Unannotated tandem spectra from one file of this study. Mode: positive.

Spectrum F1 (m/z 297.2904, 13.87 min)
(102.1301 89)
(186.2216 92)
(186.2238 100)
(297.2927 87)

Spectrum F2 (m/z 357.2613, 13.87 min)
(98.9846 7)
(119.0744 6)
(289.1184 1)
(289.1802 2)
(310.1143 6)
(310.1254 6)
(357.2587 17)
(357.2617 38)
(357.2646 100)

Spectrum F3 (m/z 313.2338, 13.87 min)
(95.0868 11)
(215.1091 3)
(230.1454 7)
(247.0910 7)
(257.1346 6)
(313.2333 30)
(313.2361 100)

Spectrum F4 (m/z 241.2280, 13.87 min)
(97.1038 82)
(198.2243 85)
(241.2267 96)
(241.2291 100)

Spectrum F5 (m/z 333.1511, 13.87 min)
(198.9971 13)
(333.1514 18)
(333.1543 100)

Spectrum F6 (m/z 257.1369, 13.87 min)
(156.9634 10)
(198.9993 18)
(238.0758 16)
(238.0807 18)
(257.1371 53)
(257.1397 100)

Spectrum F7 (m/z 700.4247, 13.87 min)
(104.9942 26)
(105.0703 96)
(105.0719 100)
(121.0640 28)
(121.0675 38)
(137.0243 36)
(147.0804 32)
(700.4268 31)
(700.4310 90)
(700.4351 53)

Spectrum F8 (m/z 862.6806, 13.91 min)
(200.2385 81)
(200.2407 100)
(201.2415 5)
(201.2438 20)
(201.2460 5)

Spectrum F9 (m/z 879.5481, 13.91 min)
(130.1590 16)
(214.1252 18)
(215.1138 18)
(215.1253 13)
(215.1416 15)
(215.1462 16)
(216.9230 17)
(217.1046 53)
(217.1069 100)
(217.1093 37)

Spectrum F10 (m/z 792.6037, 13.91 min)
(128.1458 9)
(130.1608 100)
(131.1652 6)
(792.6036 5)
(792.6125 7)

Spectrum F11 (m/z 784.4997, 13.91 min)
(118.1210 18)
(118.1227 35)
(118.1245 100)
(122.1008 42)
(122.1113 18)
(124.0873 41)
(685.4350 30)
(686.4366 29)
(686.4407 22)
(700.6275 16)

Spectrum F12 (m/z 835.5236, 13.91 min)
(173.0790 22)
(173.0811 100)
(173.0831 41)
(174.0825 35)
(174.0867 22)
(701.4141 30)
(833.6151 5)

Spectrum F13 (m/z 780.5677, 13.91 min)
(116.1082 10)
(118.1227 37)
(118.1245 100)
(118.1262 34)
(119.1262 7)

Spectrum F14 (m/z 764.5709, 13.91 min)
(100.1135 18)
(101.0724 62)
(102.0934 41)
(102.1301 100)
(103.1307 7)
(764.5740 4)

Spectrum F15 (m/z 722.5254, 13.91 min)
(607.3975 7)
(663.4469 18)
(663.4550 69)
(663.4631 18)
(664.4119 4)
(664.4567 20)
(665.4551 8)
(665.4755 5)
(685.4350 15)
(722.5302 100)

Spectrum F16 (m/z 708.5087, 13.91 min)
(200.2407 2)
(495.2596 1)
(607.3896 4)
(607.4053 4)
(663.4591 27)
(664.4608 16)
(665.4551 2)
(665.4755 3)
(706.5671 2)
(708.5134 100)

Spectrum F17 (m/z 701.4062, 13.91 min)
(563.5889 2)
(593.5117 2)
(699.4568 1)
(701.4058 32)
(701.4099 70)
(701.4141 100)

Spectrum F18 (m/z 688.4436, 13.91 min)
(686.4407 100)
(688.4503 4)

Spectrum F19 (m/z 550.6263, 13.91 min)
(511.2865 4)
(550.6277 100)
(550.6314 74)

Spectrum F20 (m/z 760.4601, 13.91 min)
(105.0703 24)
(105.0719 100)
(105.0735 82)
(121.0675 18)
(165.0923 14)
(270.1555 21)
(758.6385 22)
(760.4590 65)
(760.4634 52)
(760.4677 43)

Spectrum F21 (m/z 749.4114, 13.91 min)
(609.3347 12)
(679.2844 22)
(684.2647 9)
(745.6111 5)
(747.3943 5)
(747.5282 11)
(749.4045 59)
(749.4131 100)
(749.4175 30)
(749.4218 14)

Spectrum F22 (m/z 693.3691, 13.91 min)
(112.0490 24)
(113.0583 31)
(125.0679 24)
(155.0685 25)
(155.0744 40)
(171.0662 27)
(186.0858 30)
(575.2938 21)
(693.3724 80)
(693.3766 100)

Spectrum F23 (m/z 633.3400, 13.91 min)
(112.0490 10)
(112.0507 18)
(112.0591 17)
(139.0741 8)
(186.0922 13)
(288.1948 8)
(633.3341 16)
(633.3381 46)
(633.3420 100)
(633.3460 63)

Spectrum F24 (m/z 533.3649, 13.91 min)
(325.2353 6)
(533.3665 100)

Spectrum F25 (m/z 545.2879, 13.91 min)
(111.0476 31)
(142.0624 20)
(142.9415 27)
(463.2909 19)
(508.3215 18)
(543.2069 22)
(545.2825 66)
(545.2861 19)
(545.2899 100)
(545.2935 16)

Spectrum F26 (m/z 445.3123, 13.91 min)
(118.0523 11)
(147.0114 4)
(329.1800 5)
(445.3123 54)
(445.3156 100)
(445.3189 21)

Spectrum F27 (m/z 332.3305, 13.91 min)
(119.0848 9)
(240.2704 6)
(240.2729 6)
(241.2708 9)
(332.3327 100)

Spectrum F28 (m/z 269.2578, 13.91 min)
(97.1038 8)
(100.1151 9)
(102.1301 5)
(102.1349 8)
(184.2086 6)
(186.2216 19)
(186.2238 100)
(186.2259 21)
(266.0002 6)
(269.2601 6)

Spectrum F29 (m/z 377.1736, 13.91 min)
(117.0552 20)
(164.9116 22)
(174.9405 19)
(179.0273 28)
(242.0053 20)
(274.8588 4)
(377.1734 100)
(377.1765 96)

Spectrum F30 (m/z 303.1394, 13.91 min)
(219.0368 49)
(303.1384 81)
(303.1412 100)

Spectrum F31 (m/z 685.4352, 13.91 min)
(685.4350 34)
(685.4391 100)
(685.4433 23)
(685.4640 2)

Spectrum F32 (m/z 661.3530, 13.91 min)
(593.3538 3)
(659.2489 12)
(659.3016 15)
(661.3442 33)
(661.3564 100)

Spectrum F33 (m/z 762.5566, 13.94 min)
(100.1135 30)
(101.0724 88)
(102.0934 13)
(102.1285 100)
(762.5609 20)

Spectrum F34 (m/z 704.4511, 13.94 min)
(111.1192 16)
(634.5118 22)
(635.5114 16)
(636.5156 8)
(659.9307 7)
(702.0253 9)
(702.4147 100)
(702.4357 29)
(702.5530 8)

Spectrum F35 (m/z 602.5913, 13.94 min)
(98.0842 16)
(283.2691 8)
(293.3009 12)
(308.2970 8)
(398.3913 13)
(568.5895 12)
(600.5700 16)
(602.5972 100)

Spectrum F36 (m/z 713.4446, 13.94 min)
(105.0719 69)
(149.0996 21)
(161.0202 23)
(317.1638 26)
(577.4221 21)
(711.4734 28)
(713.4348 50)
(713.4433 54)
(713.4475 100)
(713.4517 32)

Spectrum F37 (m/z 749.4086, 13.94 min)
(105.0719 10)
(385.9056 14)
(585.0646 9)
(743.3905 12)
(744.4637 14)
(747.4202 10)
(749.4045 49)
(749.4088 100)
(749.4131 100)
(749.4175 24)

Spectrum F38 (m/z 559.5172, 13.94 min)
(558.4610 6)
(559.2941 17)
(559.3053 9)
(559.5146 69)
(559.5221 100)
(559.9445 1)

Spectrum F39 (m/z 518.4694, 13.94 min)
(124.0749 8)
(126.0933 4)
(135.0062 4)
(198.1487 6)
(198.1531 9)
(211.1871 12)
(518.4651 33)
(518.4687 87)
(518.4723 100)
(518.4759 31)

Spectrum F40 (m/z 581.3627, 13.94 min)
(98.9201 4)
(105.0703 4)
(156.0777 5)
(200.1043 4)
(463.2671 4)
(579.4022 7)
(581.3590 13)
(581.3628 44)
(581.3666 100)
(581.3704 60)

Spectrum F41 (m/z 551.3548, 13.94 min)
(95.0483 11)
(142.0606 11)
(271.1720 11)
(345.2407 11)
(371.1730 11)
(483.1941 12)
(549.3232 11)
(551.3510 38)
(551.3547 47)
(551.3585 100)

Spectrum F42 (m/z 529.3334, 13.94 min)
(101.0645 9)
(111.0426 5)
(175.1370 11)
(334.1703 7)
(335.1648 7)
(412.0054 10)
(467.2039 7)
(527.3944 15)
(527.4017 9)
(529.3378 100)

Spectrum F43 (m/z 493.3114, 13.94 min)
(111.0426 3)
(112.0507 3)
(142.0643 3)
(142.0756 2)
(171.0620 3)
(178.1193 2)
(427.2091 6)
(427.2385 2)
(491.3462 3)
(493.3167 100)

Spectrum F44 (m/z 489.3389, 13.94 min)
(291.1938 3)
(335.2053 2)
(414.2891 3)
(421.1555 3)
(452.9714 6)
(456.2667 4)
(489.3411 100)

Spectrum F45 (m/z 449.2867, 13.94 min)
(98.0341 7)
(101.0613 5)
(127.0373 12)
(156.0757 5)
(335.1243 6)
(336.1260 6)
(348.1094 5)
(449.2860 41)
(449.2894 56)
(449.2928 100)

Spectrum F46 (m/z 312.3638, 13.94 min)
(95.0868 6)
(312.3613 32)
(312.3641 98)
(312.3669 100)

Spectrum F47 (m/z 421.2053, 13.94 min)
(153.0522 5)
(158.9654 11)
(217.0464 7)
(255.0281 8)
(293.1521 6)
(335.0115 6)
(336.9870 8)
(421.2042 31)
(421.2074 100)
(421.2107 35)

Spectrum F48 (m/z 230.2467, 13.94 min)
(212.2355 9)
(230.2485 100)

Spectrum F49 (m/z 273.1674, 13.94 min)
(231.0621 4)
(273.1664 27)
(273.1690 100)

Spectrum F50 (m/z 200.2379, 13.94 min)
(116.1439 5)
(116.1456 10)
(200.2385 73)
(200.2407 100)

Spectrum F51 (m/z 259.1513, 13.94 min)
(219.0602 50)
(238.0758 100)

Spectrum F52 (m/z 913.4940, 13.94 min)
(142.0624 57)
(297.0911 35)
(731.3454 35)
(855.5855 33)
(884.6672 41)
(890.5947 35)
(906.6013 36)
(908.5627 31)
(913.4946 44)
(913.5042 100)

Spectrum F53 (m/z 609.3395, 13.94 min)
(105.0719 1)
(264.1632 2)
(609.3386 17)
(609.3424 100)
(609.3463 35)

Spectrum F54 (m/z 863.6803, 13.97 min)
(200.2385 64)
(200.2407 100)
(200.2430 31)
(201.2415 12)
(201.2438 10)
(201.2460 11)

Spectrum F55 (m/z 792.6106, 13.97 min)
(130.1608 100)
(131.1688 5)
(178.9808 4)
(185.1535 4)
(792.6080 7)

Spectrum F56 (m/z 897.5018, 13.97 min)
(245.9522 5)
(568.0809 5)
(691.3267 7)
(693.3683 5)
(895.3264 6)
(897.4886 30)
(897.4933 66)
(897.4981 35)
(897.5028 100)
(897.5076 18)

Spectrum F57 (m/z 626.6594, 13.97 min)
(270.3217 11)
(626.6587 100)

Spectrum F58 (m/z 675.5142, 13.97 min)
(132.0916 28)
(137.1353 24)
(209.0842 23)
(365.3144 24)
(607.4832 22)
(675.5046 35)
(675.5087 50)
(675.5128 95)
(675.5170 100)
(675.5211 28)

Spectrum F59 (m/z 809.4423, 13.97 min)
(287.1468 21)
(673.2025 16)
(726.3795 14)
(807.4340 11)
(807.4833 9)
(809.4424 88)
(809.4514 100)

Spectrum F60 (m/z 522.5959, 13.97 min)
(521.5894 3)
(522.5535 2)
(522.5933 24)
(522.5969 54)
(522.6005 86)
(522.6041 100)
(522.6293 1)

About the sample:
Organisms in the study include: Penicillium atramentosum, Vibrio cholerae O1 biovar El Tor
Mass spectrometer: timsTOF fleX
Study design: Raw timsTOF fleX data were converted to open formats (mzML, imzML) with the TIMSCONVERT workflow to preserve ion mobility data. Samples include extracts from Penicillium atramentosum and Vibrio cholerae, alongside a methanol solvent control.
Preparation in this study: LC-TIMS-MS/MS and MALDI-TIMS-qTOF imaging on a timsTOF fleX; samples at 1 mg/mL in methanol.
Method: timsTOF fleX
Title: TIMSCONVERT Raw Data LC-TIMS-MS/MS MALDI-TIMS-qTOF-DD MAALDI-TIMS-qTOF-IMS
Tags: timsconvert, penicillium, vibrio cholerae
